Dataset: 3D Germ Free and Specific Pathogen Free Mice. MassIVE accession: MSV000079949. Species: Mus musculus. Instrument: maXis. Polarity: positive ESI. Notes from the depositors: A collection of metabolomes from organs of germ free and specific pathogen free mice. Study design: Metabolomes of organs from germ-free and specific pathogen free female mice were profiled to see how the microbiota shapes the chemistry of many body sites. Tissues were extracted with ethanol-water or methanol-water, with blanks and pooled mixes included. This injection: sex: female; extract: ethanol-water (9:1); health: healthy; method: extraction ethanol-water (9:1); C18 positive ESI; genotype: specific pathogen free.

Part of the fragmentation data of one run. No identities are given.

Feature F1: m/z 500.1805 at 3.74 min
VS (> 70 %): 181.048. M (10–30 %): 182.064 151.116 147.927 233.098 85.087 144.970 254.031 109.029 221.123 325.097 369.147 153.062 331.211 183.056 185.090 283.096 245.119 289.144 254.970. W (≤ 10 %): 209.147 234.114 93.035 167.034 181.082 273.045 191.148 197.094 257.111 339.225 217.107 267.064 313.211 221.058 351.992 125.020.

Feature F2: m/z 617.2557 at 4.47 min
VS (> 70 %): 617.255. W (≤ 10 %): 203.117 405.067 129.069 206.888 231.100 586.300 501.798 352.216 439.171 184.072 301.102 493.126 514.925 269.142 293.166 463.181 123.078 215.090 304.988 405.187 317.050 317.111 457.232 72.071 195.053 288.117 323.182 506.453 185.144 224.914 253.148 600.527 212.144 303.095 284.176.

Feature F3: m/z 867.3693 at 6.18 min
VS (> 70 %): 453.166. M (10–30 %): 454.169 398.029. W (≤ 10 %): 119.091 437.193 595.098 454.231 712.052 140.080 352.201 414.228 751.415 474.986 469.332 125.093 245.154 769.405 294.216 359.189 203.145 248.166 265.138 338.815 289.103 851.937 129.098 452.082 453.745 483.130 510.227 373.129 451.220 512.105 561.251 616.991 323.221.

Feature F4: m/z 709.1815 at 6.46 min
VS (> 70 %): 337.105. M (10–30 %): 395.108 338.104 397.123 524.301 288.208 360.003 399.073 405.012 247.722 229.809 337.161 580.975 611.208 403.293 168.109 129.060 283.148 336.762 377.821 393.221 423.297 362.168 407.062. W (≤ 10 %): 311.041 245.070 291.104 374.232 395.068 409.049 153.084 234.104 275.197 485.243 511.314 663.300.

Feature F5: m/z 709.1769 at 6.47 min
VS (> 70 %): 337.103. M (10–30 %): 338.109 399.081. W (≤ 10 %): 409.052 391.034 123.086 149.065 139.075 456.319 184.077 245.138 309.207 221.116 339.068 350.320 359.212 372.082 450.005 252.001 421.225 519.265 80.949 241.155 101.058 210.169 397.050 298.160 483.305 523.191 410.072 302.065 323.182 395.039 223.096 511.188 651.288.

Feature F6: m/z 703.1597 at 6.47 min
VS (> 70 %): 407.056. S (30–70 %): 389.044. M (10–30 %): 408.054 409.054 391.037 178.128 301.917 227.124 425.072 153.126 209.117 203.069 198.010 177.050 329.170 491.049 93.054 172.094 197.012 312.357 526.196 124.102 150.062 245.144 295.236 477.259 483.318 422.989 653.939 357.195 456.200 459.041 429.152 666.267 337.101 345.192.

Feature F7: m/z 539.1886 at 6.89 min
VS (> 70 %): 539.188. M (10–30 %): 233.075 329.178 275.086 284.978 325.018 125.098 64.982 149.061 260.174 203.111 261.130 361.193 89.058 185.975 344.083 347.113 194.117 238.106 239.012 272.084 295.219 147.080 192.139 235.131 236.966 315.196 438.189 291.189 259.088. W (≤ 10 %): 107.013 113.108 419.318 107.045 247.213 284.170.

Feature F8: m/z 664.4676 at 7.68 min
VS (> 70 %): 664.471. S (30–70 %): 363.250 359.228. M (10–30 %): 164.933 225.036 536.187 366.226 171.042 389.226 243.138 339.123 322.242 408.230 147.089 335.890 131.084 296.884 321.243 319.238 334.238 622.117 143.105 261.107 573.433 328.766 383.181 343.228 345.193 378.218 309.227 385.186 234.765 304.984 107.090 323.249 351.213.

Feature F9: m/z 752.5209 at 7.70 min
VS (> 70 %): 752.529. M (10–30 %): 513.241 491.121 324.152 719.398 107.969 89.060 648.340 347.258 619.207 299.143 316.291 539.324 385.173 287.845 133.087 138.906 508.362 387.293 404.793 477.416 299.195 357.046 357.155 399.252 587.342 171.118 331.154 371.247 175.033 246.866 405.289 447.358 545.290 637.438 137.054.

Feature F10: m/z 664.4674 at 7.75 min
VS (> 70 %): 664.468 321.242. S (30–70 %): 366.294 365.223 363.278 319.221 367.281 365.254 133.088. M (10–30 %): 367.306 121.100 207.125 377.296 431.271 255.161 322.286 489.131 366.375 275.201 455.784 367.148 257.152 289.178 451.255 271.091 286.110 236.125 346.062 661.213 199.002 280.932 304.142 423.300 439.363 551.163 82.946.

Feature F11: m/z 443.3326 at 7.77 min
VS (> 70 %): 443.333. M (10–30 %): 135.122 337.258 95.092 124.998 359.291 380.220 293.054 242.243 345.237 370.209 326.137 337.221 153.129 121.058 380.844 371.193 135.079 96.939 212.173. W (≤ 10 %): 186.914 385.197 142.948 189.051 397.288 271.248 262.906 323.260 305.196 122.975 185.044 267.158 343.857 345.274 373.229 343.301.

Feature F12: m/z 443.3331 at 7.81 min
VS (> 70 %): 443.331. M (10–30 %): 347.257. W (≤ 10 %): 95.083 145.107 118.093 86.097 288.266 381.959 407.480 228.109 123.039 334.973 249.154 260.238 107.080 144.956 150.096 192.999 252.005 236.077 142.944 339.262 190.056 238.947 246.135 331.059 347.854 322.240 211.109 277.173 305.165 317.168 237.162 315.273 218.201 236.844.

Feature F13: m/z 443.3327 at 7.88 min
VS (> 70 %): 443.333. M (10–30 %): 345.238 199.077 168.073 243.178 247.860 108.084 199.103 381.167 385.179 179.066 211.141 233.114. W (≤ 10 %): 259.136 136.074 137.093 309.203 110.067 239.150 186.070 109.104 101.990 124.942 164.929 248.066 294.230 315.100 386.178 373.226 389.180 426.340 325.233 415.286 142.947 311.304 364.335.

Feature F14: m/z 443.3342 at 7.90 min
VS (> 70 %): 443.335. M (10–30 %): 259.040. W (≤ 10 %): 389.169 315.093 333.111 287.102 265.222 390.039 403.861 134.984 287.002 195.037 343.110 125.098 232.047 343.152 345.190 233.093 260.033 231.853 159.018 385.272 392.331 253.156 124.936 167.103 179.068 181.003 296.074 153.001 161.137 232.920 100.082 334.119 336.934 134.057.

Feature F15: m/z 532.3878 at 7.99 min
VS (> 70 %): 532.385. S (30–70 %): 359.133 306.981 397.170 450.668 301.127 227.171 164.930 300.789 163.157 261.108 323.290 313.134 427.232 176.041 247.106 249.176 162.016 291.227. M (10–30 %): 290.966 304.229 151.057 311.262 329.896 377.300 327.194 425.245 437.154 259.056 321.227 421.087 294.186 350.261 223.094 411.406 440.773.

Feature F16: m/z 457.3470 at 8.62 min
VS (> 70 %): 457.350. M (10–30 %): 349.261 279.146 97.062 164.918 136.100 121.063 441.273 202.096 251.059 144.077 271.209 299.294 352.354 203.117 309.196 343.220 374.225 163.106. W (≤ 10 %): 124.089 220.211 371.243 251.128 381.194 184.976 286.043 357.132 358.166 194.122 218.104 284.840 371.182 157.087 186.920 191.137 455.174.

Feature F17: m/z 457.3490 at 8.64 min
VS (> 70 %): 457.350. M (10–30 %): 343.225 87.055 182.160 160.084 193.160 203.185 403.341 297.160 396.426 261.108 266.068 194.233 163.109 441.107 197.083 135.081 339.233 351.251 341.235 425.307 335.305 281.279. W (≤ 10 %): 211.150 221.159 455.323 93.070 123.121 212.070 343.177 150.857 228.176 369.125 259.200 413.659 146.868.

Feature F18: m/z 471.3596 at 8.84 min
VS (> 70 %): 471.363. M (10–30 %): 251.047 91.057 118.086 165.866 111.085 341.212 95.115 469.395 123.039 239.103. W (≤ 10 %): 123.094 326.287 138.098 198.124 184.892 192.075 413.253 121.064 382.343 198.990 313.091 230.134 302.175 232.198 417.357 363.204 395.273 175.013 150.135 313.161 263.163 427.320 203.065 363.168 295.130.

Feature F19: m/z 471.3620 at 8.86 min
VS (> 70 %): 471.362. M (10–30 %): 272.782 107.103 196.865 222.168 179.230 428.826 303.161 403.289 182.897 302.839 361.237 413.136 184.890 164.151 191.035 336.320 325.172 432.311 201.894 237.131 353.168. W (≤ 10 %): 422.841 137.006 227.059 149.136 108.095 172.034 147.050 347.245 465.910 467.047 251.041 267.203 333.240 401.267.

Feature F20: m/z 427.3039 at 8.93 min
VS (> 70 %): 427.306. S (30–70 %): 324.326. M (10–30 %): 148.978 123.123 280.123 221.194 326.960 402.967 329.200 387.210 185.897 233.160 265.145 135.086 197.075 287.121 213.130 333.407 111.079 219.212 132.090 325.327 364.021 160.122 363.319 207.077 217.116 371.182 372.182 227.003 425.280 184.887 348.366 361.310 184.982 301.092.

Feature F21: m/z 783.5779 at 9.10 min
VS (> 70 %): 184.075. M (10–30 %): 185.077 146.984 186.073. W (≤ 10 %): 343.162 171.104 493.242 329.131 396.168 422.291 692.861 667.439 417.212 363.179 383.316 344.179 502.151 725.547 232.078 453.191 186.203 95.083 323.204 457.212 781.551 350.659 478.320 290.193 403.290 439.234 455.059 492.068 542.046 164.998 227.192 404.964.

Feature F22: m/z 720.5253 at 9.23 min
VS (> 70 %): 720.524. S (30–70 %): 407.339 179.066 101.098 385.178 393.040 449.225 441.929 309.189 365.026 415.196 676.506 184.072 190.900 354.843 477.393. M (10–30 %): 181.087 369.196 125.859 185.036 355.312 381.300 539.387 361.272 497.342 684.097 581.473 211.132 338.336 636.288 361.185 307.280 542.480 683.405 226.054 313.169.

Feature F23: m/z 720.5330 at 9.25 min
VS (> 70 %): 720.532. S (30–70 %): 363.278 319.255 364.292. M (10–30 %): 361.304 403.274 427.096 272.152 368.994 718.574 205.150 139.117 413.271 350.026 87.045 361.265 203.131 195.129 214.986 317.164 364.931 527.191 184.955 253.139 491.010 703.275 109.101 338.139 339.298 361.172 362.323 402.304 421.400 358.941 423.930 481.285.

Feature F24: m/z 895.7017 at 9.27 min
VS (> 70 %): 537.395. M (10–30 %): 538.398 539.396 381.295. W (≤ 10 %): 537.472 231.750 456.238 379.167 538.347 538.072 495.371 752.500 893.494 537.310 262.887 371.170 293.167 370.087 242.847 684.435.

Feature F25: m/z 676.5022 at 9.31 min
VS (> 70 %): 676.505. M (10–30 %): 537.400 381.300 193.016 446.710 663.162 162.920 87.047 369.265 402.890 152.090 315.195 174.087 321.195 348.288 308.197 337.189 349.268 315.153 674.476 275.346 249.157 259.209 273.048 617.441 317.206 476.339 481.808 217.118 189.117 340.779 285.240 674.549 117.087 497.076 545.364.

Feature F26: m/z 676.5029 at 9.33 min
VS (> 70 %): 676.504 537.391 538.391. S (30–70 %): 330.369 219.168 321.236 303.200 159.112 180.161 307.873 248.934 349.323 363.895 600.868 634.474 202.039 375.311 512.416 200.916 225.072 393.277 419.301 511.404 123.118 655.495 347.287 321.266 359.219 365.273 649.468 469.358 673.542 391.304 242.286 330.138 507.326.

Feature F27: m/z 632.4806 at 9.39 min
VS (> 70 %): 632.475. M (10–30 %): 301.141 617.457 267.165 357.143 177.095 349.187 348.295 391.321 359.179 186.893 314.942 304.930 306.240 316.248 155.069 340.780 462.472 302.999 372.171 385.245 399.229 463.208 240.175 630.561 407.340 184.960 213.165 258.075 379.334 473.100 256.847 292.228 127.130 583.461 147.123.

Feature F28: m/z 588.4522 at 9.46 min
VS (> 70 %): 588.449. S (30–70 %): 183.136. M (10–30 %): 159.006 156.186 469.399 500.239 369.145 326.373 184.889 303.154 191.144 213.179 317.173 185.124 133.094 334.925 390.957 247.199 277.136 243.202 286.243 427.250 197.984 202.035 398.183 404.199 510.154 203.088 332.140 375.324 586.481 351.190 405.290 513.382 213.118 307.223.

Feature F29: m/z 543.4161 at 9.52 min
VS (> 70 %): 543.416. M (10–30 %): 540.398 263.008 424.157. W (≤ 10 %): 161.096 299.227 346.245 257.269 267.895 89.063 256.259 311.289 341.251 541.159 248.125 327.199 372.736 440.845 99.044 287.206 375.297 151.096 230.142 329.209 191.788 305.244 376.213 471.568 350.277 135.087 472.976 282.268 233.031 361.236 445.335 495.356.

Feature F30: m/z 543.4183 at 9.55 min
VS (> 70 %): 543.418. M (10–30 %): 541.397 133.092 540.402. W (≤ 10 %): 171.117 186.884 399.783 159.116 311.285 235.136 255.112 486.197 95.088 217.124 477.440 184.932 294.201 221.078 231.018 273.044 285.816 358.232 279.191 305.196 393.074 196.129 410.228 443.446 169.118 472.263 173.078 302.075 331.854 90.974 265.095 142.940.

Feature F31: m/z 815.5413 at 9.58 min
VS (> 70 %): 537.393. S (30–70 %): 184.072 538.392. M (10–30 %): 189.160 282.309 538.510 389.238 185.077 207.996 539.382 439.304 224.896 265.150 537.502 401.319 339.166 303.078 417.333 307.231 417.219. W (≤ 10 %): 279.082 391.217 539.417 198.867 474.345 619.591 141.048 291.213 340.999 606.543 415.281 752.549 151.055 245.116 293.245 373.267.

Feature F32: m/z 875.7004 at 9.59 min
VS (> 70 %): 537.394. M (10–30 %): 538.394 361.307 361.271 539.402. W (≤ 10 %): 361.235 127.152 161.119 415.253 456.396 359.202 183.210 365.143 535.503 643.489 362.294 365.181 329.210 535.443 123.039 527.300 212.246 328.183 360.287 363.289 87.044 153.048 553.387 209.084 359.156 312.312 478.085 492.827 523.364 283.996 360.124.

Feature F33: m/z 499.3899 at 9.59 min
VS (> 70 %): 499.396. M (10–30 %): 81.071 139.075 403.254 255.104 353.262 210.088 497.409 124.091 313.155 243.079 401.193 212.156 330.174 466.486 164.929 245.126 231.049 267.148 264.119 308.309. W (≤ 10 %): 215.175 458.296 209.116 417.387 313.285 325.140 347.287 497.365 119.087 203.004 222.106 305.176 362.304 301.247 357.166.

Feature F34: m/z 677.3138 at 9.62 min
VS (> 70 %): 537.393. S (30–70 %): 538.396. M (10–30 %): 539.393 641.399 307.236 241.026 99.066 612.385 172.110 474.216 537.299 529.316 401.221 281.232 410.125 61.948 261.111 512.260. W (≤ 10 %): 377.300 256.210 322.808 231.128 319.207 331.226 538.472 471.325 540.422 375.237 299.278 419.306 437.699 674.380 295.124 387.261 403.310 491.328.

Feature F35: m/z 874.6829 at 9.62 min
VS (> 70 %): 537.398. S (30–70 %): 538.398. M (10–30 %): 361.302 874.689. W (≤ 10 %): 175.098 361.271 360.291 326.903 641.485 553.416 283.183 357.145 359.279 538.482 133.088 361.225 207.996 230.089 362.313 74.972 363.210 359.171 117.095 356.153 509.124 357.264 397.265 872.712 307.190 539.399 717.257 222.142 286.837 238.748 239.147 360.227.

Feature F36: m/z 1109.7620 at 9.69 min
VS (> 70 %): 537.394. S (30–70 %): 538.400. M (10–30 %): 597.352 595.355 596.355 540.401 318.898 238.106 376.239 592.343. W (≤ 10 %): 569.368 824.882 1076.960 371.151 390.817 598.547 548.665 427.310 539.185 600.606 412.855 556.530 82.947 422.181 478.829 765.568 597.269 537.571 749.483 591.434 80.951 432.172 944.471 486.230 537.308 603.113.

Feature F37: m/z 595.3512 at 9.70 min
VS (> 70 %): 537.394. M (10–30 %): 538.400 539.395 133.092 408.203 188.140 286.319 537.686 134.089 495.978 116.095 569.216 579.319 283.115. W (≤ 10 %): 422.327 191.024 537.477 116.996 175.038 517.370 226.258 255.082 303.307 345.279 89.058 293.160 177.108 335.196 453.365 525.554 302.152 282.307 406.358 117.093 338.285 409.019.

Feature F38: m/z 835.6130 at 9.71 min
VS (> 70 %): 537.396. S (30–70 %): 835.611 538.403. M (10–30 %): 325.167 319.265 537.449 319.221 184.077 205.136 475.563 175.098 347.258 405.721 359.073 356.067 137.108 314.191 330.351 251.119 833.558 321.106 225.114 264.792 333.164 432.991 538.469. W (≤ 10 %): 402.181 413.218 361.061 492.981 325.223 344.979 352.806 694.447 271.163 632.094.

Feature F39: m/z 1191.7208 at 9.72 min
VS (> 70 %): 537.395. M (10–30 %): 538.395 539.394 333.262 287.194 247.169 224.021 419.741 537.197 422.131 475.177 541.503 553.374 601.576 682.351 371.212 674.142 339.130 634.045 502.044 528.886 676.285 329.975 559.333 480.099 532.448. W (≤ 10 %): 477.329 570.165 222.097 339.299 553.395 598.893 663.432 676.911 780.285 306.981.

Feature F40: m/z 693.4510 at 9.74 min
VS (> 70 %): 693.453. S (30–70 %): 537.390. M (10–30 %): 179.087 437.207 125.071 691.452 305.200 351.277 238.849 209.081 333.262 343.191 431.065 179.122 211.105 220.214 341.176 171.102 245.232 139.027 311.299 446.286 127.111 178.990 189.111 191.142 473.328 573.615 243.290 249.176. W (≤ 10 %): 337.120 418.223 213.209 80.952 181.122 539.387.
